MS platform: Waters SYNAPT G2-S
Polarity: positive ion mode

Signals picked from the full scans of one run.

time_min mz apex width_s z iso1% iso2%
8.90 833.5320 2.8e4 14 2 84 -
8.90 735.9923 2.6e4 26 2 86 -
8.90 641.4001 9.7e3 26 3 89 -
8.97 599.3854 1.5e5 13 1 25 -
8.97 694.4450 1.3e5 18 2 69 -
8.97 621.3982 1.2e5 14 2 66 -
8.97 716.4581 8.7e4 18 2 76 -
8.97 789.5053 4.5e4 13 2 86 -
8.97 691.9662 4.3e4 26 2 79 -
8.97 713.9801 3.3e4 26 - - -
8.97 811.5181 3.3e4 18 1 50 27
8.97 612.0477 2.0e4 18 - - -
8.97 702.9341 1.9e4 18 - - -
8.97 787.0269 1.8e4 16 2 76 -
8.97 706.4780 1.7e4 13 - - -
8.97 626.7237 1.3e4 23 - - -
8.97 713.4423 1.1e4 21 - - -
8.97 675.4198 1.1e4 25 - - -
8.97 103.0755 4.2e3 64 - - -
9.05 522.3537 6.9e5 16 - - -
9.05 650.4183 1.2e5 13 2 70 -
9.05 544.3354 1.0e5 16 - - -
9.05 767.4909 5.8e4 25 2 77 -
9.05 669.9535 3.9e4 13 - - -
9.05 673.4338 3.7e4 13 - - -
9.05 658.4071 2.6e4 16 - - -
9.05 680.4217 2.6e4 35 1 66 -
9.05 765.0133 2.4e4 25 2 93 -
9.05 757.0120 1.6e4 35 - - -
9.05 725.4472 1.4e4 34 - - -
9.05 646.0701 1.2e4 21 - - -
9.05 754.4662 1.1e4 25 - - -
9.05 581.0421 8.9e3 30 - - -
9.05 660.7444 8.2e3 21 - - -
9.11 628.4054 1.1e5 13 2 65 -
9.11 723.4648 8.0e4 27 2 74 -
9.11 745.4780 7.4e4 18 1 43 -
9.11 625.9274 3.3e4 27 2 66 -
9.11 720.9865 3.2e4 27 2 78 -
9.11 712.4709 1.5e4 16 - - -
9.11 631.3943 1.3e4 27 - - -
9.11 732.4546 1.2e4 38 - - -
9.11 816.0460 1.1e4 27 - - -
9.11 710.4398 1.0e4 39 - - -
9.11 634.4088 5.7e3 30 - - -
9.11 701.5576 4.9e3 22 - - -
9.18 771.4836 3.7e5 13 1 41 11
9.18 766.5281 9.9e4 13 1 38 -
9.18 701.4518 7.6e4 16 1 39 -
9.18 817.5163 7.4e4 22 1 43 19
9.18 774.4969 3.9e4 22 - - -
9.18 794.5337 3.5e4 25 - - -
9.18 749.5002 3.3e4 25 1 48 -
9.18 796.5121 3.3e4 16 2 80 -
9.18 698.9741 2.9e4 25 - - -
9.18 712.9873 1.7e4 13 - - -
9.18 690.4588 1.4e4 16 - - -
9.18 782.4876 1.3e4 48 2 53 -
9.18 794.0318 1.1e4 34 - - -
9.18 587.3677 7.9e3 22 - - -
9.18 637.4583 6.5e3 16 - - -
9.26 551.3538 1.2e6 14 1 29 -
9.26 683.4320 1.2e6 18 1 35 7
9.26 596.3833 8.7e5 14 - - -
9.26 699.4058 3.4e5 18 1 35 -
9.26 727.4578 2.8e5 18 1 38 10
9.26 678.4762 2.7e5 18 1 36 -
9.26 661.4491 1.5e5 18 - - -
9.26 743.4317 8.1e4 18 - - -
9.26 722.5019 6.1e4 18 1 39 -
9.26 679.4394 4.5e4 22 - - -
9.26 705.4737 3.8e4 13 - - -
9.26 642.4136 2.8e4 22 - - -
9.26 133.0861 1.9e4 27 - - -
9.26 764.5211 1.4e4 43 - - -
9.26 177.1123 1.4e4 27 - - -
9.26 847.5427 1.2e4 48 - - -
9.26 687.4272 1.2e4 18 - - -
9.32 507.3278 1.0e6 18 1 27 -
9.32 463.3020 8.6e5 18 1 24 -
9.32 419.2759 3.7e5 18 - - -
9.32 530.4032 1.4e5 18 - - -
9.32 730.4719 4.4e4 18 1 32 -
9.32 752.4850 3.2e4 18 2 79 -
9.32 825.5284 2.0e4 35 2 66 -
9.32 760.4769 9.8e3 39 - - -
9.32 688.4338 8.8e3 39 - - -
9.41 653.4216 8.4e4 14 - - -
9.41 785.5007 4.6e4 22 1 56 13
9.41 184.0734 3.2e4 22 - - -
9.41 781.5032 2.7e4 27 1 72 -
9.41 709.4550 2.2e4 18 - - -
9.41 829.5267 1.8e4 27 - - -
9.41 803.5212 1.7e4 22 - - -
9.41 621.3890 1.2e4 25 - - -
9.41 779.5251 1.1e4 30 - - -
9.41 716.9478 1.0e4 27 2 134 -
9.41 770.4848 9.5e3 52 - - -
9.41 739.4514 6.9e3 52 - - -
9.41 809.5253 6.2e3 94 - - -
